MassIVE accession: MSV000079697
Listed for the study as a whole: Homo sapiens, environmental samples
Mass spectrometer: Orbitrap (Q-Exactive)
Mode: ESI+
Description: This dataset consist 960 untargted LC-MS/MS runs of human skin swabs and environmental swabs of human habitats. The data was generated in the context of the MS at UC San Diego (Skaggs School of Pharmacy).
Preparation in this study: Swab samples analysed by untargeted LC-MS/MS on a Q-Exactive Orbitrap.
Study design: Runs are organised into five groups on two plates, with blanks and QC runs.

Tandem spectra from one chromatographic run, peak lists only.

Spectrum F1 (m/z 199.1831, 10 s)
DOMINANT, 60-100%:
100.0761 199.1808
MAJOR, 25-60%:
83.0869 95.0871 97.1027 111.1183 114.0563 169.0520 181.0885
MINOR, 5-25%:
93.0712 95.0506 107.0870 121.1026 140.0484

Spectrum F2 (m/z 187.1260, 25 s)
DOMINANT, 60-100%:
88.0221 187.1292
MINOR, 5-25%:
83.0867
TRACE, 0-5%:
129.8335 182.0633

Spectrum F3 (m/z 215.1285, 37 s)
DOMINANT, 60-100%:
215.1289
MINOR, 5-25%:
157.0265 192.9512 193.9501
TRACE, 0-5%:
84.9609 89.1202 95.0866 102.9716 118.0301 176.9405 192.9820 193.0047 204.9361

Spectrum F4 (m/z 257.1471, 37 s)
DOMINANT, 60-100%:
140.0700
MINOR, 5-25%:
141.0734 197.8937 234.9551 253.8856 257.1480
TRACE, 0-5%:
200.9202 215.9036

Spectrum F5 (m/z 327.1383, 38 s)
DOMINANT, 60-100%:
327.1391
MAJOR, 25-60%:
89.0611 179.0537 211.0831 223.0831 264.8778 266.0907
MINOR, 5-25%:
93.0433 133.0871 208.8853 226.8962 282.8875 283.1776 318.9004

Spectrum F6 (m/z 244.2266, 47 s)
DOMINANT, 60-100%:
204.9289 227.2018 244.2298
MAJOR, 25-60%:
90.9779 222.9363
MINOR, 5-25%:
86.0244

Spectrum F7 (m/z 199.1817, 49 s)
DOMINANT, 60-100%:
128.9528 146.9635
MAJOR, 25-60%:
100.0774 125.0045 135.9475 158.9639 169.0522 194.9468 199.1810
MINOR, 5-25%:
88.9701 140.0488 153.9585 155.9771 176.9852

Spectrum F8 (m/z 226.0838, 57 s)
DOMINANT, 60-100%:
90.9771 226.0873
MINOR, 5-25%:
109.1028 163.9424 184.9718 203.9382 208.9472
TRACE, 0-5%:
83.0867 95.0865 123.0816 125.0974 158.9651 181.9526 220.9086

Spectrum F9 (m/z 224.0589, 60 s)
DOMINANT, 60-100%:
186.0899 224.0590
MAJOR, 25-60%:
155.9766 185.0820
MINOR, 5-25%:
93.0715 108.0698 121.0664 141.9591 159.9703 165.0547 177.9562 184.9716 187.0941 200.9722

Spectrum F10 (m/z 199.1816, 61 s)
DOMINANT, 60-100%:
128.9509 146.9613 194.9434
MAJOR, 25-60%:
100.0771 125.0041 135.9451 140.0467 158.9636 199.1805
MINOR, 5-25%:
88.9699 106.9935 153.9581 169.0517 177.9584

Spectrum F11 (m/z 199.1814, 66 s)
DOMINANT, 60-100%:
128.9509 146.9612
MAJOR, 25-60%:
100.0761 135.9471 140.0466 153.9579 158.9614 194.9435 199.1803
MINOR, 5-25%:
106.9933 125.0027 155.9769 158.0031 176.9829

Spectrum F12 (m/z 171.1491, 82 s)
DOMINANT, 60-100%:
89.0725 148.9793 171.1519
MAJOR, 25-60%:
130.9683
MINOR, 5-25%:
83.0870 89.9414 97.1029 107.9522 122.0211 125.9629 148.0209 149.9428 150.0143
TRACE, 0-5%:
139.0407

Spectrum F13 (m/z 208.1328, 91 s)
DOMINANT, 60-100%:
149.0596 184.9719 203.9380 208.1364
MAJOR, 25-60%:
174.9852
MINOR, 5-25%:
84.9610 86.0612 143.9978 149.0973 150.0656 177.0556 185.9307 186.9681 192.1044

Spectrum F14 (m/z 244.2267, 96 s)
DOMINANT, 60-100%:
204.9294 227.2032 244.2298
MAJOR, 25-60%:
79.0732 90.9775 95.0871

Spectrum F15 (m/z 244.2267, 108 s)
DOMINANT, 60-100%:
90.9776 204.9299 227.2024 244.2298
MAJOR, 25-60%:
84.9524 106.0794 133.8946

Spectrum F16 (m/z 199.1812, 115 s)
DOMINANT, 60-100%:
128.9508 146.9613
MAJOR, 25-60%:
100.0762 125.0025 135.9472 158.9612 194.9436 199.1804
MINOR, 5-25%:
106.9923 140.0469 153.9558 158.0031 176.0159 176.9737

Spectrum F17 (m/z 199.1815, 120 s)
DOMINANT, 60-100%:
128.9510 146.9614
MAJOR, 25-60%:
100.0760 125.0027 135.9454 153.9561 158.0031 158.9615 194.9437 199.1803
MINOR, 5-25%:
88.9691 106.9922 140.0471 176.0133

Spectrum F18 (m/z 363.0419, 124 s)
DOMINANT, 60-100%:
353.0589
MAJOR, 25-60%:
335.0479 363.0435
MINOR, 5-25%:
84.9611 180.0448 208.0392 226.0497 317.0375 318.1023 323.0544 354.0615
TRACE, 0-5%:
198.0577 353.0194 355.0657

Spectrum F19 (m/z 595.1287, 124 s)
DOMINANT, 60-100%:
317.0465
MINOR, 5-25%:
233.7318 318.0535 323.0565 335.0525 353.0657 371.0764 529.5168
TRACE, 0-5%:
387.9985

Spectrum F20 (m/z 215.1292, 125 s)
DOMINANT, 60-100%:
215.1291
TRACE, 0-5%:
192.9513 213.1164

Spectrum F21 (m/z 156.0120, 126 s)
DOMINANT, 60-100%:
125.0027
MAJOR, 25-60%:
97.0081 106.9924 113.9640
MINOR, 5-25%:
78.9976 90.9483 115.9656 126.9555 131.9745
TRACE, 0-5%:
97.0661 108.0459 111.0818 133.9518 144.9675

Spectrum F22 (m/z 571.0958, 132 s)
DOMINANT, 60-100%:
301.0728
MINOR, 5-25%:
293.0137 302.0758
TRACE, 0-5%:
146.0708 294.0198 301.0250 303.0743

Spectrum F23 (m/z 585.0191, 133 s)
DOMINANT, 60-100%:
314.9953
MAJOR, 25-60%:
271.0316
MINOR, 5-25%:
156.0113 315.9983 316.9921
TRACE, 0-5%:
108.0458

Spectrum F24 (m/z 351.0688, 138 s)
DOMINANT, 60-100%:
351.0689
MAJOR, 25-60%:
173.0972 205.0845
MINOR, 5-25%:
287.1118
TRACE, 0-5%:
90.9777 174.0995 184.7901 206.0894 230.1424 328.9769 336.7447

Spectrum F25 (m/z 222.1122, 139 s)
DOMINANT, 60-100%:
113.9643 119.0511 155.9771 165.0573 177.9592 178.1256 200.9759
MAJOR, 25-60%:
93.0714 141.9610 159.9719 163.0417 199.9998
MINOR, 5-25%:
121.0658 176.9830

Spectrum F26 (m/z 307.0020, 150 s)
DOMINANT, 60-100%:
307.0024
TRACE, 0-5%:
231.9573

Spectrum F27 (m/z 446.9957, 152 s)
DOMINANT, 60-100%:
156.0113 358.9883
MAJOR, 25-60%:
108.0447 140.0700 285.0202 360.9853
MINOR, 5-25%:
92.0509 130.0169 157.0168 287.0226 340.9833 359.9907 376.9985 378.9962

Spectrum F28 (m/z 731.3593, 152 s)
DOMINANT, 60-100%:
156.0114 285.0202
MAJOR, 25-60%:
140.0699 287.0229 358.9896
MINOR, 5-25%:
92.0506 108.0392 108.0459 360.9901 377.0048 379.0019 608.9922 626.9946
TRACE, 0-5%:
189.0415

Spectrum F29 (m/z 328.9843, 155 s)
DOMINANT, 60-100%:
156.0113 285.0203
MAJOR, 25-60%:
328.9844
MINOR, 5-25%:
92.0505 108.0448
TRACE, 0-5%:
124.0881 130.0178 157.0163 165.1149 207.1264 286.0243

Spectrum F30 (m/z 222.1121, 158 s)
DOMINANT, 60-100%:
113.9652 155.9748 159.9713 200.9724 222.1161
MAJOR, 25-60%:
119.0507 141.9586 156.9846 165.0569 177.9565 178.1252
MINOR, 5-25%:
93.0712 121.0663 131.9755

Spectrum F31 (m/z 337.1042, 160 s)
DOMINANT, 60-100%:
337.1039
MINOR, 5-25%:
149.0728
TRACE, 0-5%:
94.0418 179.9270 209.8130 290.9343 315.8918 333.2018

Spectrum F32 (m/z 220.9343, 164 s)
DOMINANT, 60-100%:
90.9772
MAJOR, 25-60%:
119.0493 178.1226
MINOR, 5-25%:
91.0551 135.0454 163.0409 163.0772 174.9872
TRACE, 0-5%:
153.9009 161.0976 175.0300 176.9821 186.0923 198.0028

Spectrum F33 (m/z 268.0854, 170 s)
DOMINANT, 60-100%:
245.0694
MAJOR, 25-60%:
227.0625 263.0801
MINOR, 5-25%:
171.0340 245.0469 246.0772
TRACE, 0-5%:
95.0863 105.0349 189.0451 209.0510 227.0392 228.0649 228.2365 264.0854

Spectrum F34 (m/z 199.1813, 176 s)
DOMINANT, 60-100%:
128.9508 146.9614
MAJOR, 25-60%:
100.0761 125.0026 135.9454 153.9581 158.9635 199.1806
MINOR, 5-25%:
88.9690 106.9934 125.9613 140.0483 158.0029 176.0159

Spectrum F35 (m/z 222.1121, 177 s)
DOMINANT, 60-100%:
222.1160
MAJOR, 25-60%:
113.9641 119.0495 141.9585 155.9747 156.9846 159.9715 177.9564 178.1253 200.9723
MINOR, 5-25%:
93.0713 135.0452 163.0775 165.0568

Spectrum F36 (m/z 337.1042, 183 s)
DOMINANT, 60-100%:
337.1042
MINOR, 5-25%:
149.0732
TRACE, 0-5%:
103.9381 217.9327 230.9942 264.9805 286.7496 306.1503

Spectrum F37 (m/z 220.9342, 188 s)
DOMINANT, 60-100%:
90.9771
MAJOR, 25-60%:
119.0493 178.1230
MINOR, 5-25%:
91.0552 135.0455 163.0410 163.0772 174.9871 175.0294
TRACE, 0-5%:
96.9296 145.0652 175.1143 176.9825 198.0044

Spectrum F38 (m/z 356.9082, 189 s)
DOMINANT, 60-100%:
90.9771 220.9381
MINOR, 5-25%:
107.0992 124.0894 140.0694 158.9657 204.0464 288.9261 317.6770

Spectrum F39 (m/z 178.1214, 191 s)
DOMINANT, 60-100%:
178.1226
MAJOR, 25-60%:
119.0494
MINOR, 5-25%:
91.0557 147.0443
TRACE, 0-5%:
88.0228 105.0709 120.0542 121.0661 128.9521 137.0972 155.9764 161.0621 174.9869

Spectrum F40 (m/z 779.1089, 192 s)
DOMINANT, 60-100%:
355.0445
MAJOR, 25-60%:
333.0624
MINOR, 5-25%:
334.0659 356.0468
TRACE, 0-5%:
355.0045

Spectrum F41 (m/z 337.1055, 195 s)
DOMINANT, 60-100%:
337.1037
MINOR, 5-25%:
149.0725

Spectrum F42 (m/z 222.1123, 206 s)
DOMINANT, 60-100%:
113.9640 155.9746 200.9725 222.1159
MAJOR, 25-60%:
119.0494 141.9587 156.9827 159.9714 165.0548 177.9563 178.1229
MINOR, 5-25%:
93.0714 121.0663 163.0414

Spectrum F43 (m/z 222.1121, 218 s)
DOMINANT, 60-100%:
113.9640 155.9745 159.9714 177.9564 200.9725 222.1159
MAJOR, 25-60%:
119.0494 121.0665 141.9605 156.9825 165.0546 178.1228
MINOR, 5-25%:
91.0557 163.0407

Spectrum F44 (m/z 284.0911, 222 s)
DOMINANT, 60-100%:
156.0114 284.0912
MAJOR, 25-60%:
108.0447 240.2318
MINOR, 5-25%:
80.9490 89.0611 92.0505 133.0875 239.1517 254.2511
TRACE, 0-5%:
81.0712 125.0974 157.0165 197.1915

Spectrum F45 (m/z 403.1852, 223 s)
DOMINANT, 60-100%:
312.0915 330.0968
MINOR, 5-25%:
266.0814 284.0961 312.1268 313.0950 331.1006 358.1358
TRACE, 0-5%:
178.8969 184.1908 254.3016 312.0532 313.1295 359.1381

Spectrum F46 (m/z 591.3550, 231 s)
DOMINANT, 60-100%:
278.1901
MINOR, 5-25%:
91.0557 105.0715 117.0715 233.1326 279.1931
TRACE, 0-5%:
191.0872 234.1399

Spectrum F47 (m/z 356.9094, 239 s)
DOMINANT, 60-100%:
90.9771 220.9381
MINOR, 5-25%:
158.9656 260.7636 288.9247 330.1012

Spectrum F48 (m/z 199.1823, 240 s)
DOMINANT, 60-100%:
128.9508 146.9613
MAJOR, 25-60%:
100.0772 125.0028 135.9454 158.9636 199.1805
MINOR, 5-25%:
88.9697 114.0567 114.9729 125.9626 140.0486 153.9559 176.9748

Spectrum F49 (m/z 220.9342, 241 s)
DOMINANT, 60-100%:
90.9772
MAJOR, 25-60%:
119.0494 149.0234 178.1229
MINOR, 5-25%:
135.0455 163.0409 163.0768
TRACE, 0-5%:
91.0554 111.9691 139.9645 161.0970 174.9855 175.0286 198.9798

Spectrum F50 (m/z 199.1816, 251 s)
DOMINANT, 60-100%:
128.9508
MAJOR, 25-60%:
100.0761 135.9471 146.9612 158.9636 199.1805
MINOR, 5-25%:
83.0869 88.9690 125.0043 125.9626 140.0470 153.9562 158.0038 176.9745

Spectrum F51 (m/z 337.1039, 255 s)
DOMINANT, 60-100%:
337.1044
MINOR, 5-25%:
149.0726
TRACE, 0-5%:
78.0867 129.0249 140.0709 296.1536 328.8730

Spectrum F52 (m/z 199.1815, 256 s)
DOMINANT, 60-100%:
128.9507 146.9612
MAJOR, 25-60%:
100.0761 135.9471 158.9636 199.1803
MINOR, 5-25%:
83.0868 88.9696 106.9931 114.9731 125.0040 140.0466 153.9563 176.9743

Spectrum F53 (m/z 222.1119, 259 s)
DOMINANT, 60-100%:
113.9641 119.0495 155.9768 177.9590 200.9723
MAJOR, 25-60%:
93.0713 141.9586 149.0251 156.9845 159.9714 165.0546 178.1231
MINOR, 5-25%:
121.0662 135.0452

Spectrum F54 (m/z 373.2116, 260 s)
DOMINANT, 60-100%:
268.0965
MAJOR, 25-60%:
286.1067
MINOR, 5-25%:
90.9781 269.0998 287.1152 300.1231
TRACE, 0-5%:
75.1007 77.0262 94.8644 148.1544 212.9385 339.6609

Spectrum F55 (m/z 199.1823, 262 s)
DOMINANT, 60-100%:
128.9509 146.9615
MAJOR, 25-60%:
100.0760 135.9454 153.9556 158.9638 199.1815
MINOR, 5-25%:
81.0712 88.9699 95.0870 125.0042 125.9627 140.0485 176.9745

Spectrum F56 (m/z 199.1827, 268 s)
DOMINANT, 60-100%:
128.9508 146.9613
MAJOR, 25-60%:
100.0761 135.9454 158.9638 199.1809
MINOR, 5-25%:
88.9697 95.0869 107.9518 114.9730 125.0028 140.0469 153.9560 176.9746

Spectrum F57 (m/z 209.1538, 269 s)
DOMINANT, 60-100%:
209.1568
MINOR, 5-25%:
84.9611 105.0352 149.0596 150.0677 151.0406 168.0767 192.1024
TRACE, 0-5%:
86.0611 87.0454 93.0709 95.0866 109.1025 194.1323

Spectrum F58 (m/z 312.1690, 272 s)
DOMINANT, 60-100%:
267.1125
MAJOR, 25-60%:
268.1160
MINOR, 5-25%:
107.0617 148.0884 189.1169 230.1439 248.9036 266.0851 266.9128 267.0872 268.2693
TRACE, 0-5%:
156.0791 254.1412 284.0959

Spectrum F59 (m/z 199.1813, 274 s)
DOMINANT, 60-100%:
128.9508 146.9613
MAJOR, 25-60%:
100.0772 135.9472 158.9614 199.1807
MINOR, 5-25%:
83.0862 88.9698 109.1027 125.0039 140.0487 153.9582 158.0046 176.9742

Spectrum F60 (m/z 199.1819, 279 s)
DOMINANT, 60-100%:
128.9509 146.9612
MAJOR, 25-60%:
100.0762 135.9451 153.9559 158.9636 199.1809
MINOR, 5-25%:
75.1009 83.0869 88.9700 125.0041 125.9625 140.0484 176.9735
